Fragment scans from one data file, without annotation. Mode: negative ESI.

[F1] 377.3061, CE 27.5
#m/z (Th),Intensity
59.0138,0.01
61.9881,0.01
71.0139,0.01
96.9602,0.01
196.9729,0.01
203.2564,0.01
252.7374,0.01
341.1094,0.01
377.3060,1.00

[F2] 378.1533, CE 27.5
#m/z (Th),Intensity
59.0136,0.05
61.9883,1.00
71.0139,0.07
96.9602,0.04
101.9808,0.05
155.9912,0.04
192.1156,0.05
220.1468,0.37
221.1543,0.58
236.1053,0.41
275.1657,0.06
293.1758,0.09
360.1412,0.06
378.1530,0.43

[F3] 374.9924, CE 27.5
#m/z (Th),Intensity
59.0138,0.94
60.0172,0.03
61.9884,0.05
174.9926,0.26
201.0258,0.06
202.0273,0.12
203.0226,0.05
217.0031,1.00
218.0065,0.04
231.9770,0.03
374.9915,0.07

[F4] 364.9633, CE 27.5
#m/z (Th),Intensity
59.0137,0.04
61.9883,1.00
180.9416,0.08
206.9744,0.05
220.9975,0.02
222.9520,0.65
364.9618,0.03

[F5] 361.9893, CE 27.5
#m/z (Th),Intensity
59.0138,0.09
61.9883,1.00
204.0001,0.04
218.0057,0.02
219.9774,0.47
220.9971,0.02
361.9870,0.03

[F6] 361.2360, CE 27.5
#m/z (Th),Intensity
59.0138,0.19
279.2328,1.00
280.2365,0.10
361.2360,0.17

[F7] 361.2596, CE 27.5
#m/z (Th),Intensity
50.3783,0.20
58.5073,0.20
59.0138,1.00
111.6934,0.19
195.2163,0.19

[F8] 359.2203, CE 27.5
#m/z (Th),Intensity
59.0138,0.23
277.2171,1.00
278.2207,0.10
359.2203,0.17

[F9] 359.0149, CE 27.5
#m/z (Th),Intensity
59.0138,0.85
157.0358,0.03
174.9926,0.20
201.0257,0.25
202.0266,0.02
217.0030,1.00
218.0058,0.03
359.0160,0.06

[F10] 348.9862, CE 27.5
#m/z (Th),Intensity
61.9883,1.00
162.9848,0.02
206.9744,0.72
207.9755,0.05

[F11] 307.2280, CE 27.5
#m/z (Th),Intensity
96.9601,0.01
161.0245,0.01
307.2277,1.00

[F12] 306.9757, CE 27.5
#m/z (Th),Intensity
61.9883,1.00
72.9931,0.02
96.9601,0.17
136.9396,0.05
149.0093,0.04
161.9895,0.03
163.9860,0.03
164.9640,0.50
165.9645,0.04
206.9745,0.20
210.9081,0.10
234.9079,0.19
262.9020,0.04
306.9741,0.15

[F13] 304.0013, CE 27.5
#m/z (Th),Intensity
59.0138,0.03
61.9883,1.00
161.9896,0.21
203.9999,0.04
304.0004,0.12

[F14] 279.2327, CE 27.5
#m/z (Th),Intensity
51.9941,0.01
59.0137,0.01
95.0954,0.01
151.8397,0.01
169.9114,0.01
263.8759,0.01
279.2328,1.00

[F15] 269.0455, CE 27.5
#m/z (Th),Intensity
91.0190,0.06
132.0217,0.02
133.0296,0.73
134.0329,0.02
135.0089,0.13
153.0193,0.03
167.0609,0.02
201.0558,0.01
224.0470,0.02
225.0690,0.08
227.0342,0.02
269.0453,1.00

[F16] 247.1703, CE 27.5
#m/z (Th),Intensity
184.0021,0.01
247.1702,1.00

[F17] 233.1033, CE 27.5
#m/z (Th),Intensity
59.0138,0.04
74.9907,0.09
118.9623,0.02
134.9941,0.08
136.9731,0.02
149.0096,0.75
150.0091,0.03
161.0642,0.04
217.0721,1.00
218.0735,0.05
233.1034,1.00

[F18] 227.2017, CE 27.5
#m/z (Th),Intensity
69.9177,0.01
183.1383,0.01
227.2017,1.00

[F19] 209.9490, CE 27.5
#m/z (Th),Intensity
61.9883,1.00
209.9489,0.30

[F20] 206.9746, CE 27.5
#m/z (Th),Intensity
61.9883,1.00
206.9745,0.07

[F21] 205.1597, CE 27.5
#m/z (Th),Intensity
189.1286,0.02
205.1597,1.00

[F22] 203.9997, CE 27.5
#m/z (Th),Intensity
59.0138,0.05
60.0171,0.02
61.9883,1.00

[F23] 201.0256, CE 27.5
#m/z (Th),Intensity
59.0138,1.00
157.0357,0.06
201.0257,0.12

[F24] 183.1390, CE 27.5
#m/z (Th),Intensity
183.0298,0.01
183.1390,1.00

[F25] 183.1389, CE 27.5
#m/z (Th),Intensity
59.0137,0.01
111.0090,0.01
124.0167,0.01
139.0034,0.01
140.0114,0.01
165.0190,0.01
168.0069,0.01
183.1389,1.00

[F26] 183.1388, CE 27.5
#m/z (Th),Intensity
51.0363,0.01
71.0503,0.01
83.0144,0.01
95.0138,0.01
111.0088,0.01
123.0088,0.02
124.0163,0.01
136.9886,0.01
139.0034,0.01
140.0124,0.01
153.0063,0.01
168.0063,0.01
183.1389,1.00

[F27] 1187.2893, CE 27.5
#m/z (Th),Intensity
133.0296,0.05
298.0480,0.07
311.0562,0.05
312.0637,0.06
313.0715,0.07
327.0509,0.04
339.0510,0.09
341.0662,0.05
369.0614,0.35
399.0720,0.26
429.0826,0.07
489.1038,0.12
609.1459,1.00
610.1494,0.09

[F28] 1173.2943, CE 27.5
#m/z (Th),Intensity
151.0037,0.07
178.9986,0.04
227.0349,0.02
243.0297,0.07
255.0298,0.18
271.0247,0.40
272.0301,0.02
293.0455,0.02
300.0274,0.66
301.0348,0.27
609.1458,1.00
610.1490,0.08

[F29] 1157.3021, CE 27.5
#m/z (Th),Intensity
117.0346,0.07
173.0244,0.04
175.0036,0.08
283.0611,0.07
293.0455,1.00
294.0490,0.05
311.0561,0.13
323.0562,0.03
341.0663,0.03
413.0876,0.29
431.0981,0.08
563.1420,0.31
593.1508,0.55
594.1539,0.04

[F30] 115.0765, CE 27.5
#m/z (Th),Intensity
69.5701,0.10
69.5744,0.13
78.2549,0.04
80.6036,0.03
97.9313,0.07
98.1990,0.07
115.0764,1.00

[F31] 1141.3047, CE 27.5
#m/z (Th),Intensity
117.0345,0.07
173.0244,0.04
175.0036,0.08
269.0454,0.03
283.0610,0.05
293.0455,1.00
294.0490,0.05
311.0560,0.10
323.0556,0.04
341.0665,0.04
413.0875,0.28
563.1403,0.56
564.1439,0.05
577.1557,0.37

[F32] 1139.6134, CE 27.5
#m/z (Th),Intensity
255.0300,0.52
256.0342,0.02
269.0454,0.03
283.0249,0.35
284.0323,0.08
297.0406,0.08
298.0482,0.12
299.0560,0.08
313.0356,0.03
446.0856,0.24
461.1090,1.00
462.1127,0.06

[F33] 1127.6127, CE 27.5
#m/z (Th),Intensity
83.0138,0.04
107.0139,0.18
125.0244,0.04
135.0452,0.65
151.0036,1.00
287.0560,0.61
288.0596,0.02
449.1086,0.70
450.1121,0.04

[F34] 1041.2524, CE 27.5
#m/z (Th),Intensity
133.0296,0.12
284.0327,0.10
285.0405,0.08
293.0457,0.08
297.0406,0.15
298.0482,0.08
299.0562,0.18
327.0510,1.00
328.0543,0.04
339.0519,0.04
357.0618,0.25
447.0934,0.82
448.0971,0.05
593.1514,0.10

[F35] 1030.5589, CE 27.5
#m/z (Th),Intensity
72.9463,0.45
87.9026,0.43
116.9287,1.00
221.7921,0.43
485.9113,0.51
570.7450,0.59
594.4313,0.49

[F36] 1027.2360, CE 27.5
#m/z (Th),Intensity
133.0295,0.15
284.0322,0.09
285.0403,0.19
297.0402,0.28
298.0479,0.49
299.0554,0.18
309.0403,0.27
327.0507,0.81
339.0505,0.14
357.0613,0.56
429.0821,0.13
447.0930,0.94
459.0927,0.13
579.1353,1.00

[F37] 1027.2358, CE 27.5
#m/z (Th),Intensity
133.0295,0.13
284.0325,0.08
285.0406,0.07
297.0403,0.16
298.0479,0.10
299.0558,0.15
309.0405,0.53
327.0509,0.80
357.0616,0.30
429.0825,0.14
447.0933,0.23
459.0931,0.10
579.1356,1.00
580.1392,0.07

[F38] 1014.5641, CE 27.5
#m/z (Th),Intensity
102.9899,0.93
302.9957,0.85
409.6722,0.83
876.3547,1.00

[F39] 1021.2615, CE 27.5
#m/z (Th),Intensity
107.0138,0.02
133.0294,0.07
149.0245,0.04
151.0039,0.05
175.0400,0.03
190.0270,0.04
191.0352,0.03
205.0511,0.03
284.0325,0.07
285.0404,1.00
286.0437,0.05
299.0560,0.03
721.1956,0.03
1021.2611,0.21

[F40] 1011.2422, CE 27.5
#m/z (Th),Intensity
133.0296,0.12
149.0093,0.10
283.0612,0.27
284.0333,0.09
293.0458,0.09
297.0406,0.16
299.0562,0.17
311.0561,0.54
327.0508,1.00
341.0665,0.17
357.0615,0.25
431.0982,0.68
447.0931,0.83
563.1005,0.24

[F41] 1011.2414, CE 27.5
#m/z (Th),Intensity
133.0295,0.13
284.0324,0.10
285.0402,0.09
293.0456,0.11
297.0402,0.18
298.0480,0.09
299.0559,0.19
327.0508,1.00
328.0542,0.06
339.0502,0.04
357.0614,0.30
447.0930,0.98
448.0970,0.07
563.1418,0.09

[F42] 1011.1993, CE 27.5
#m/z (Th),Intensity
133.0294,0.09
149.0092,0.14
283.0611,0.35
293.0454,0.09
297.0406,0.11
299.0558,0.13
311.0560,0.72
327.0507,0.67
341.0665,0.22
357.0617,0.17
431.0980,1.00
432.1013,0.07
447.0930,0.56
563.0990,0.35

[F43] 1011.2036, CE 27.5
#m/z (Th),Intensity
117.0349,0.06
149.0093,0.20
221.0301,0.06
251.0411,0.09
283.0614,0.42
311.0562,0.92
323.0564,0.07
327.0507,0.09
341.0667,0.28
353.0663,0.06
431.0984,1.00
432.1023,0.07
447.0950,0.05
563.0990,0.33

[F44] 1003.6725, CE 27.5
#m/z (Th),Intensity
169.1233,0.02
197.1182,0.46
253.0927,0.03
277.2171,1.00
278.2204,0.05
433.2077,0.05

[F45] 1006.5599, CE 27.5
#m/z (Th),Intensity
76.7066,0.77
88.8362,0.90
102.5888,0.85
144.2084,0.88
151.3105,0.84
180.4234,1.00
550.3799,0.91

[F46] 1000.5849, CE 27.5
#m/z (Th),Intensity
74.9007,0.83
89.9056,0.81
236.7435,0.75
856.5432,1.00
905.8357,0.99

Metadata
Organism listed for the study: Tamarindus indica
Acquired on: Q Exactive
Title: Reference metabolome of Tamarindus indica, several tissues, redundant spectra removed
